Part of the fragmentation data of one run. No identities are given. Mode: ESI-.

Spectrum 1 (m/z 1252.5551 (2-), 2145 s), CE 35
1159.718 188
1172.894 88
1173.572 54
1181.836 460
1200.227 61
1203.832 321
1208.894 248
1221.926 265
1222.677 119
1230.825 999

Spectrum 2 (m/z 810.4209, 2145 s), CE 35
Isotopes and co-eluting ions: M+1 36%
722.506 375
766.427 999

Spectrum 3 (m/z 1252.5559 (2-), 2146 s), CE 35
1159.613 277
1172.966 108
1181.599 590
1194.821 88
1200.188 80
1203.628 272
1208.635 178
1221.526 162
1222.235 145
1230.634 999

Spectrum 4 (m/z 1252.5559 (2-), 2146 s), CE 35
1159.925 136
1173.429 169
1181.673 231
1182.382 362
1203.936 256
1208.867 239
1221.993 191
1222.773 149
1230.893 999
1231.676 150

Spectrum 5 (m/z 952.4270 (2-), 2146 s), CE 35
798.667 675
804.769 414
813.597 999
822.517 324
855.433 157
879.187 158
928.695 636
934.523 277
935.247 352
937.470 514

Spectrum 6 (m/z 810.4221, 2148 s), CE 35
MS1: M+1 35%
722.518 315
766.494 999

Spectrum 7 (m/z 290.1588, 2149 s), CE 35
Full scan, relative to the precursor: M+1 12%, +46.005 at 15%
180.107 246
210.075 373
242.864 231
245.880 861
252.224 392
263.222 229
272.103 999
272.988 302
274.930 246
276.029 374

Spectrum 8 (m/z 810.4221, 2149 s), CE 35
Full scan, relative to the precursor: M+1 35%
722.389 350
723.526 266
766.440 999
767.577 739
793.459 46

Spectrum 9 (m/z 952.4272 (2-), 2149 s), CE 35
798.798 358
804.469 138
813.764 999
822.769 252
856.498 134
879.508 186
928.843 480
934.864 518
935.642 137
937.709 441

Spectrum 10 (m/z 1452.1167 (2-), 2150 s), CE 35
1142.507 401
1160.553 435
1412.105 366
1419.403 401
1421.237 999
1428.086 565
1430.239 537
1434.276 899
1743.608 769
1955.844 362

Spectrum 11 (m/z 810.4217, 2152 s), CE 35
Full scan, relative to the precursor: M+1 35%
722.461 329
766.436 999

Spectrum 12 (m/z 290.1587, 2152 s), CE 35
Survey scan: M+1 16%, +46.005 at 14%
144.167 154
187.979 233
210.998 120
244.019 999
247.016 134
251.720 119
253.970 412
255.221 154
272.129 599
272.974 134

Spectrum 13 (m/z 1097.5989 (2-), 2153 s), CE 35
888.730 52
903.789 108
921.299 50
1018.924 46
1067.886 196
1073.908 155
1082.856 999
1083.753 72
1513.900 106
1610.827 90

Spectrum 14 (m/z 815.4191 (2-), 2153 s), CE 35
635.543 66
784.825 255
793.699 999
794.826 90
798.607 87

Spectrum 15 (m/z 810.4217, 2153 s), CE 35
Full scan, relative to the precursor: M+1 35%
722.428 213
723.404 131
766.382 622
767.434 999
793.407 62

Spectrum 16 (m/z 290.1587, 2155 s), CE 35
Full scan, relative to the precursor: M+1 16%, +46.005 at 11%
171.899 369
210.235 273
211.184 335
245.981 838
246.990 250
254.049 999
255.074 320
272.154 633
273.311 268
274.793 362

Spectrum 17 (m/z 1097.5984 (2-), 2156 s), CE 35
554.231 48
888.848 51
903.839 134
1033.997 49
1067.851 189
1073.958 145
1082.963 999
1513.929 54
1610.790 92

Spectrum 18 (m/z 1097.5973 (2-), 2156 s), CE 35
554.501 62
888.672 55
903.648 97
1033.613 49
1067.694 233
1073.874 87
1082.598 999
1083.295 183
1513.911 146
1610.944 66

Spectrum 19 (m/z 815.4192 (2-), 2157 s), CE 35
660.356 55
677.698 49
749.928 67
772.537 57
784.773 242
785.462 113
793.711 999
794.984 63
806.519 59
970.387 48

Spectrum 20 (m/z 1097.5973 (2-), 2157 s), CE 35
903.723 151
904.662 43
1034.726 63
1067.917 99
1068.747 75
1073.753 123
1082.911 999
1083.671 280
1513.859 84
1514.881 66

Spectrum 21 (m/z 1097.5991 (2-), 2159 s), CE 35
903.814 122
1034.043 82
1067.586 143
1068.187 150
1073.987 110
1082.915 999
1514.034 95
1610.984 52
1611.832 43

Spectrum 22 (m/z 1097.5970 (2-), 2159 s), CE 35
426.367 62
888.669 72
912.127 67
921.220 71
985.216 86
1067.584 186
1073.773 214
1082.765 999
1247.453 72
1610.774 60

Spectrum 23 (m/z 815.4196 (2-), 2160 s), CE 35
667.716 60
728.082 55
750.593 57
763.613 68
784.832 382
785.518 87
793.535 999
794.209 343
797.545 118
806.645 74

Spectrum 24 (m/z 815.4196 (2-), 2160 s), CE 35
660.606 62
664.350 66
784.946 387
785.832 259
793.805 999
794.536 225
797.700 54
798.687 48
806.663 108
1142.591 54

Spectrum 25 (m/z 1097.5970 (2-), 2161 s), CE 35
903.510 60
904.433 79
1034.046 91
1068.114 172
1068.780 60
1074.253 166
1083.061 999
1083.893 352
1513.996 99
1611.047 87

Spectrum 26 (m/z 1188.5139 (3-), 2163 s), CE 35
1135.430 211
1138.351 107
1139.774 208
1141.548 229
1143.885 85
1144.515 266
1150.226 971
1156.268 999
1168.211 124
1734.581 116

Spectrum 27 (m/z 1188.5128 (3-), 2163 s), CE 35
1129.375 159
1134.107 83
1135.438 237
1139.852 222
1141.569 149
1144.098 352
1147.740 119
1150.077 620
1156.153 999
1170.663 99

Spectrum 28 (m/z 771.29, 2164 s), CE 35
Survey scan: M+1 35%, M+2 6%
290.218 106
392.153 100
410.190 245
493.250 420
511.229 999
595.212 142
613.406 583
689.890 99
698.987 105
753.401 150

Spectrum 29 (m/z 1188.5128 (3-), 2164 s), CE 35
1135.605 272
1140.289 134
1141.728 180
1144.229 278
1150.389 999
1156.065 842
1156.770 656
1171.003 115
1174.136 107
1744.381 119

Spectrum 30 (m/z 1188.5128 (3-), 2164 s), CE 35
1135.847 206
1140.285 140
1141.831 237
1144.367 392
1145.024 214
1150.696 999
1156.154 354
1156.866 876
1168.421 166
1998.788 162

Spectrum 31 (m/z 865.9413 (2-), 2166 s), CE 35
660.383 49
822.110 60
823.329 48
835.344 213
836.026 98
844.192 999
848.760 142
857.296 64
1013.612 61
1071.577 40

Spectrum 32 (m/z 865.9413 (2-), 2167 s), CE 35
778.824 52
822.197 70
835.383 287
836.302 167
844.290 999
845.145 235
848.307 81
849.225 110
857.662 45
1013.565 62

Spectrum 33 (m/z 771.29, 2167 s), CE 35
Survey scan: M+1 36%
290.261 274
410.236 686
475.169 136
493.164 360
511.371 999
613.366 514
655.416 184
689.982 192
699.008 514
753.180 190

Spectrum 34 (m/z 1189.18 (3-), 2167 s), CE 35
1121.128 83
1135.269 95
1135.984 102
1140.345 184
1141.674 154
1144.260 161
1150.264 719
1156.260 999
1168.386 81
1174.168 88

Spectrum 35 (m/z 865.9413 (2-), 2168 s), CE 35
635.604 60
835.350 182
836.258 183
844.273 999
845.195 282
848.724 105
849.568 63
857.046 60
857.666 120
1013.553 63

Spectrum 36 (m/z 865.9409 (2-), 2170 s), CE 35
660.543 53
800.676 55
821.954 71
835.316 268
836.217 88
844.229 999
845.367 80
848.396 81
849.117 62
1013.529 67

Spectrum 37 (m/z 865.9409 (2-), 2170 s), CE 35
660.518 48
778.854 50
835.442 258
836.198 138
844.278 999
845.206 220
848.620 117
849.566 54
857.301 54
1013.620 68

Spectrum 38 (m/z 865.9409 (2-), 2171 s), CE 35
800.599 54
822.912 64
835.432 261
836.255 207
844.277 999
845.190 326
848.451 69
849.271 112
857.355 124
1013.543 49

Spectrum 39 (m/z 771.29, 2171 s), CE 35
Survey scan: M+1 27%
290.089 273
410.241 339
493.334 233
511.290 999
553.254 135
595.176 193
613.323 536
656.069 103
698.887 241
753.410 154

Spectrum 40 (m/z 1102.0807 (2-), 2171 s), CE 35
468.321 356
923.430 629
931.739 415
961.126 268
969.782 958
1084.555 466
1262.700 453
1620.891 344
1717.953 999
1718.913 868

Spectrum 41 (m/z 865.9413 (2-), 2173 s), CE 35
778.727 58
800.764 59
835.387 251
836.110 117
844.238 999
845.344 86
848.340 82
849.176 106
1013.450 48
1142.694 48

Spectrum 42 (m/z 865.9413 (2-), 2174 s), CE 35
800.770 59
822.242 60
835.409 252
836.224 162
844.298 999
845.163 166
848.369 58
849.141 70
857.255 89
1013.544 79

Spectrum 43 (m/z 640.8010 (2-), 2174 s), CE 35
548.077 281
553.982 546
567.659 299
576.527 999
620.279 178
623.291 263
624.074 155
632.281 565
737.434 134
1135.612 177

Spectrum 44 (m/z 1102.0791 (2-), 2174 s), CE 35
468.279 308
923.578 429
931.771 320
969.839 619
1015.198 189
1084.876 226
1262.642 407
1620.975 306
1717.967 999
1718.933 647

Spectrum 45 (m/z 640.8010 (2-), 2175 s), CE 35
489.510 79
548.084 197
554.093 399
567.733 290
576.573 999
620.214 168
623.609 294
632.336 718
633.070 188
1135.566 163

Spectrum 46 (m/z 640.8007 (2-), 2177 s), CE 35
548.046 242
553.892 359
554.513 119
567.710 328
576.555 999
620.156 150
623.516 470
632.240 564
633.070 99
1135.573 177

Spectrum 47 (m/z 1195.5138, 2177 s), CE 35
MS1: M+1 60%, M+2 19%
609.372 105
738.417 168
1117.567 81
1133.429 62
1151.599 999
1161.564 73
1177.482 181

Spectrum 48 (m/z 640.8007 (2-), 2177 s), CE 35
548.075 234
554.077 420
567.653 195
568.561 112
576.595 999
620.108 144
623.611 359
632.320 816
632.939 171
1135.661 179

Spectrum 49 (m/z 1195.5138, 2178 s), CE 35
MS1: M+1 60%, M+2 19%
609.295 92
738.352 187
739.415 54
1117.549 62
1151.570 999
1152.537 679
1161.532 88
1162.648 59
1177.519 155
1178.502 94

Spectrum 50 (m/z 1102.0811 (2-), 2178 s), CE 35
468.396 393
923.594 670
931.708 446
969.889 651
980.239 234
1084.995 495
1262.581 246
1620.858 296
1717.878 999
1718.897 876

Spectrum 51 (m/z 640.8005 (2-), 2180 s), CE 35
548.094 187
554.025 408
567.723 284
576.563 999
620.157 204
623.362 310
624.043 135
632.226 609
632.914 159
1135.617 198

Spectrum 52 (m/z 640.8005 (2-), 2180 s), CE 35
547.939 180
554.058 461
567.746 321
576.421 798
577.070 363
619.137 106
620.138 197
623.586 303
632.420 999
1135.628 222

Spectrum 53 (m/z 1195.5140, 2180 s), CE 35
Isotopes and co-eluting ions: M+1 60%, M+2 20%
609.353 80
738.422 155
1117.640 62
1133.417 56
1151.464 999
1161.591 74
1177.458 181

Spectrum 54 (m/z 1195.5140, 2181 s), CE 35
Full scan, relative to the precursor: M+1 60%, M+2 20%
609.262 97
738.378 189
739.321 57
1117.420 53
1151.559 999
1152.517 565
1161.565 66
1162.652 59
1177.517 170
1178.625 119

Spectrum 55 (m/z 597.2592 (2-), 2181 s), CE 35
558.547 313
566.536 52
575.500 999
580.370 355
580.983 140
609.274 41

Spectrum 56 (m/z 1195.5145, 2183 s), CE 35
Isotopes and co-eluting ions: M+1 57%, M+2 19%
609.376 94
738.352 164
1117.597 59
1133.435 44
1151.526 999
1161.471 74
1177.472 179

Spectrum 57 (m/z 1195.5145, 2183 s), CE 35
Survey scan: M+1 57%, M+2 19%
609.367 94
738.313 178
739.442 59
1117.566 59
1133.452 44
1151.544 999
1152.611 570
1161.632 89
1177.517 175
1178.560 100

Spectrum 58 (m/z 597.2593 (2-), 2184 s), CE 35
558.540 367
575.573 999
580.576 486

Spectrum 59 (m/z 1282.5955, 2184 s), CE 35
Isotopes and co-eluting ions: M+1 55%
1108.580 233
1118.698 124
1135.577 194
1136.615 238
1153.617 560
1232.541 154
1247.035 147
1247.699 224
1264.607 277
1265.578 999

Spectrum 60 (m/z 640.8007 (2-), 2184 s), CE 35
548.060 180
554.077 338
568.103 192
576.715 999
620.151 165
623.607 209
632.306 773
633.025 388
1135.548 138
1136.624 95

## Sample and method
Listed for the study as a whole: food metagenome, blank sample
Mass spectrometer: LTQ-FT (Thermo Fisher Scientific)
This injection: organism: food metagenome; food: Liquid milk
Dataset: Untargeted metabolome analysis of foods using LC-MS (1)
